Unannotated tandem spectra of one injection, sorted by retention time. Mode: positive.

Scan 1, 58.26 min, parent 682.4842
226.2723 10
302.2867 7
311.3349 9
314.3602 8
321.3734 6
322.3210 15
359.2883 10
363.8214 14
399.4154 12
502.7903 31
504.5857 7
541.6868 6
549.5085 13
550.4624 10
552.1082 10
553.6284 12
562.6515 32
564.2397 16
577.5337 6
580.5059 6
582.6345 8
584.6619 32
590.9723 16
608.7806 9
612.8377 11
622.7816 12
626.5084 19
629.6447 7
636.7966 19
640.1609 6
647.4837 19
650.2406 18
650.9417 20
664.6535 64
665.6409 100
673.8589 7

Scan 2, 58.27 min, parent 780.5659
184.1203 2
365.2610 2
387.3037 27
388.3069 45
389.2989 30
390.4200 10
391.3608 6
392.3179 81
393.2943 100
394.3028 57
418.4867 2
419.3985 4
420.4182 3
637.7212 3
638.9230 9
639.6238 59
721.6237 3
761.7568 3
762.6493 42
763.4885 2

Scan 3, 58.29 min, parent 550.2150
95.0853 6
97.1009 3
109.1009 4
121.1007 2
123.1164 3
135.1163 2
147.0652 4
149.0444 35
167.0549 9
207.0317 4
221.0836 100
225.0422 41
227.0207 2
239.0941 59
264.2675 13
265.2708 13
281.0502 20
282.2783 3
295.1021 42
299.0606 26
313.1126 6
327.0630 2
355.0689 11
359.0261 2
369.1204 35

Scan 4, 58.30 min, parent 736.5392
124.9984 3
184.0726 100
185.0763 26
186.0774 10
294.3144 43
295.3180 48
296.3195 8
495.2612 19
496.2508 4
551.3248 27
607.3906 13
663.4465 3
736.5298 5

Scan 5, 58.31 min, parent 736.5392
184.0623 21
185.1304 6
294.3267 22
295.3643 20
297.3252 2
410.4836 2
607.4840 5
663.5405 100
664.6134 3
701.8279 3
718.8718 5
719.7915 4

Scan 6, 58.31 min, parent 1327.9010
327.1482 6
385.0695 2
439.3456 5
495.2844 17
496.3914 22
497.3994 6
551.4744 13
552.4314 14
553.4309 11
607.5699 24
608.5276 43
609.6165 11
663.5160 64
664.5535 100
665.5463 64
666.6913 4
760.6906 5
762.7921 3
1093.4058 3
1310.0972 3

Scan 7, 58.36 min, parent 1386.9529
547.1116 19
697.3413 7
773.7970 14
786.6683 17
787.5574 20
789.8040 18
927.8601 33
944.0835 8
1020.8004 100
1022.3080 60
1059.9852 36
1184.1251 44
1193.6852 7
1227.6136 16
1369.3682 32

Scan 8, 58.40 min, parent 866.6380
184.1048 100
185.0842 22
186.0128 11
204.2458 10
262.1126 6
442.3433 3
458.1396 3
478.4861 3
487.5583 3
504.5580 4
506.4855 5
514.6869 3
523.4671 3
544.1739 3
549.1368 3
563.8185 3
596.5268 5
611.6379 16
617.4366 3
655.4541 3
658.9418 4
681.7415 55
702.6229 3
705.7252 3
726.6575 4
754.7841 3
763.1196 3
779.6606 3
784.8510 4
806.1725 3
806.8416 14
807.8262 3
834.8459 7
848.1405 4
848.8298 22
849.7899 10

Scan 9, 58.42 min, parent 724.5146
184.2170 6
311.3133 59
361.4097 12
364.3188 47
386.3727 7
412.2430 2
459.4743 3
490.3758 4
529.6241 3
561.7070 3
583.6204 2
599.6177 4
600.6890 5
607.5398 2
608.6050 3
609.5629 8
626.7167 3
663.6713 5
664.5873 24
665.6459 75
668.7312 3
681.6565 100
705.7059 6
706.7980 23
707.6053 5
709.4205 2
714.9823 3

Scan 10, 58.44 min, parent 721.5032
166.1644 3
184.0568 100
185.0767 13
417.1032 2
465.4294 3
566.4833 4
575.7693 3
578.4156 3
579.6864 33
580.6530 83
581.4145 9
703.6593 3

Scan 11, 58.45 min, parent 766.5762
184.0821 11
185.0392 6
186.0835 3
265.3315 3
378.3279 100
379.3125 3
389.3609 43
390.4193 6
406.4389 3
585.6652 6
586.7352 5
603.7527 2
611.6760 5
625.6318 35
663.6903 2
707.6888 10
723.6241 7
747.9630 2
748.7078 21
749.6726 4

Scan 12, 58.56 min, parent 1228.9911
322.3488 24
351.3781 26
375.1411 13
441.1949 55
498.5345 31
500.5207 10
529.7801 26
558.4824 16
585.5610 15
591.1580 41
596.7965 33
599.3549 17
602.4445 16
621.6216 67
623.3746 20
625.9972 37
650.5698 38
763.7500 36
775.7408 29
788.7126 89
789.6001 52
797.1033 11
825.7336 28
837.4771 25
894.7572 36
999.0461 32
1043.8182 32
1113.0792 44
1128.8324 44
1135.0283 8
1171.8290 19
1185.1138 41
1194.9187 13
1211.0463 100
1212.2958 48

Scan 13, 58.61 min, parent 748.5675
184.0266 73
185.0171 12
185.9971 4
605.6177 8
606.6476 10
607.6181 100
624.7141 4
730.6298 2

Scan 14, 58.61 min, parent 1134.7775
220.2534 11
309.1894 15
373.3470 12
457.2612 34
500.4352 12
501.2953 30
502.5139 20
503.4998 12
507.3102 15
508.3942 16
513.1848 15
529.2499 11
607.2002 18
627.9236 18
630.3955 28
649.0110 12
712.8508 14
747.6318 12
754.3837 17
767.6216 14
784.0978 25
787.6863 13
894.5947 28
934.0663 19
936.9656 15
950.4509 17
951.0654 22
972.8398 18
1006.8506 15
1070.9811 12
1073.5905 18
1075.3201 12
1091.8984 17
1108.9932 29
1117.1620 100
1126.7496 17

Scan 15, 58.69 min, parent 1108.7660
249.2486 10
255.2716 21
283.2419 16
309.2470 12
397.3372 13
408.2710 9
483.2969 8
485.2550 9
503.8439 15
504.6922 15
518.4468 8
540.1924 8
575.6260 7
619.7621 10
622.6591 20
649.6196 13
658.6692 12
722.5793 15
802.1055 15
811.8925 8
850.7684 10
851.3781 16
892.8181 8
908.9681 8
942.7388 10
963.1385 11
984.8719 13
1037.7549 10
1048.1578 12
1050.9598 15
1062.9594 7
1072.8972 9
1073.6919 14
1076.8302 34
1091.0837 100
1092.0825 24

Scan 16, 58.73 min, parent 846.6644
184.0727 100
184.1685 11
283.2624 12
309.2778 9
495.2456 2

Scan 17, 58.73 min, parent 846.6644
184.0218 55
283.2673 25
309.2419 26
310.0729 2
397.4234 2
468.5416 3
503.4505 4
506.5100 7
507.5078 5
508.4039 5
534.6359 3
547.6749 3
552.4928 5
564.3833 5
590.8263 4
591.7203 11
592.4716 2
603.8775 3
605.7254 3
660.8430 8
661.6883 100
662.5804 6
663.5881 11
684.6707 6
687.7596 3
705.7164 89
716.6631 2
770.5253 2
786.6434 13
787.7522 48
788.7097 34
811.8237 5
814.8928 5
828.8502 27
829.8130 9
830.4137 4

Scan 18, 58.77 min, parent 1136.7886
255.2965 49
309.2749 63
311.3395 19
315.2885 18
323.3297 29
365.4474 28
498.3773 20
502.4045 54
509.4784 59
510.5054 48
511.3069 39
512.7469 22
523.4465 18
532.3757 29
613.8059 17
650.7823 19
651.7858 20
674.7611 35
685.3558 29
822.9375 22
827.8564 21
899.7484 18
926.7977 38
951.0396 25
988.0624 38
995.3778 16
1005.0016 23
1049.3878 27
1050.1140 20
1062.5532 25
1078.3361 77
1080.9581 34
1094.0538 30
1102.1211 30
1105.0867 27
1118.8910 100

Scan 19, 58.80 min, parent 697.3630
305.3141 19
323.3192 100
340.0607 29
566.6300 7
678.9194 6
679.8154 14
680.4307 58

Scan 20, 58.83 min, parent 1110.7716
269.2858 8
387.4514 9
391.8553 11
401.7802 12
438.4903 11
460.1130 16
475.1581 9
483.3178 10
485.2612 20
498.4766 26
504.3499 9
506.3679 11
673.7932 8
686.8937 9
722.7358 10
726.6704 8
755.6642 10
788.9312 13
813.7312 10
826.7313 11
828.3328 12
839.9844 10
892.9738 13
911.1399 10
914.5538 11
927.9089 8
954.0298 11
1011.8191 11
1016.8441 10
1024.0848 13
1052.9662 22
1074.7646 8
1078.9427 30
1084.1683 10
1093.0198 100
1094.0494 32

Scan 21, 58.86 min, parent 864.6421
184.0101 100
679.6868 6
747.6989 2
789.6608 4
805.7241 4
806.6989 2
846.2329 2
846.9095 8

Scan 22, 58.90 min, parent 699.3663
151.1344 2
166.0654 2
167.1593 2
209.2634 2
280.3142 17
305.2586 15
307.3467 9
323.2961 100
324.3717 30
325.2946 33
340.0333 16
341.1118 10
341.9883 24
439.4797 3
580.4687 3
581.5282 2
583.7037 2
640.6310 5
641.7218 5
642.6666 2
655.7798 3
660.1948 3
664.1912 3
667.7061 3
680.6599 23
681.7762 68
682.5018 97

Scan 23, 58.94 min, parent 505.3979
125.0385 3
137.1776 3
151.1023 4
179.1790 4
191.2196 3
193.2242 5
207.2519 6
235.2675 7
239.3004 3
253.2314 6
267.2246 5
277.3298 3
281.1971 8
283.1061 3
287.3335 3
291.3053 4
295.3551 4
305.3753 3
309.2952 8
319.3456 3
351.4204 11
365.3822 9
379.4188 6
387.2957 3
403.4897 4
417.2170 4
445.3995 7
446.3885 3
447.5009 7
449.5400 7
459.5325 7
469.5236 12
477.5518 3
487.4994 100
488.5349 11
497.0653 4

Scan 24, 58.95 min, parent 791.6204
124.9993 3
184.0727 100
185.0764 33
186.0771 23
187.0804 3
262.2519 3
264.2676 5
265.2704 2

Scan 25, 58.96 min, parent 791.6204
184.0214 100
184.9844 39
185.9957 28
187.0278 3
262.2281 6
263.2102 4
264.2583 8
265.2381 4
606.7477 2
610.6580 10
611.6491 34
613.6453 5
628.7061 3
629.6674 11
650.6764 2
748.5547 3
773.8969 2

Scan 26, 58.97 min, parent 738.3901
164.0403 5
184.0919 6
311.3539 20
361.2697 24
378.3222 95
400.3987 8
482.4035 22
492.0390 4
546.6278 4
557.8094 4
558.7518 25
560.6569 8
575.7897 6
576.7643 12
597.7281 11
607.3420 5
613.6599 5
614.7772 11
615.7039 5
622.7423 4
640.6566 5
663.5742 39
664.6862 8
665.5670 30
678.7703 8
679.5374 5
680.5768 10
695.0244 7
695.6357 100
696.4691 6
703.7057 4
705.7035 4
706.7725 6
719.8315 17
720.6592 45
721.6758 11

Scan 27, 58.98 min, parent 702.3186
313.2929 2
339.3399 25
364.3158 100
390.3302 12
392.3272 10
683.8604 6
684.6756 19
685.6589 3

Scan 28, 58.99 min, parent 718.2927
184.0134 42
339.2691 21
340.2814 23
341.2008 5
364.3841 3
365.3758 4
378.2983 90
379.2827 94
380.2643 17
392.3322 9
393.3177 10
405.3665 3
478.4394 2
576.6262 2
577.5869 100
578.3254 2
659.7197 2
699.6564 31
700.6497 19
701.7279 2

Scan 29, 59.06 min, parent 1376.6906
504.4293 19
590.5142 17
653.5739 33
669.5254 27
703.5497 14
722.7971 30
731.4769 18
741.2468 16
746.2000 19
795.6177 12
820.8976 12
857.6312 18
871.4438 19
879.1328 17
974.9290 27
975.9860 30
1008.8447 12
1011.1289 56
1011.7754 30
1030.9906 28
1037.8115 14
1039.2394 20
1047.0109 14
1106.8245 17
1138.2527 17
1172.8427 39
1173.9792 100
1236.4205 27
1283.2738 17
1292.7865 21
1312.8699 12
1316.1875 30
1316.8325 13
1340.1860 20
1358.4551 55
1360.2096 32

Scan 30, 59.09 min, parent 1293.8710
583.3115 8
586.6432 20
604.7853 49
686.0769 9
691.7194 13
692.8382 9
746.8726 19
766.7975 20
776.7415 14
810.8110 12
839.0961 9
849.8179 8
882.8945 12
914.7537 11
919.6794 13
928.1315 17
928.8345 39
993.5486 15
1002.9647 12
1037.7278 13
1051.6436 12
1091.0490 31
1101.8208 18
1107.7664 10
1162.8363 16
1182.8257 17
1195.0740 10
1200.0354 11
1206.2582 12
1222.1134 11
1234.2452 14
1248.3210 11
1258.3639 11
1261.9746 16
1276.0736 100
1277.1213 12

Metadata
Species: Homo sapiens
Instrument: LTQ Orbitrap Velos
Material: primary lung fibroblasts
Method: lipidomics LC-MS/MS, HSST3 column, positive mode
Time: 0 h
Treatment: icMERS-CoV infection
Study: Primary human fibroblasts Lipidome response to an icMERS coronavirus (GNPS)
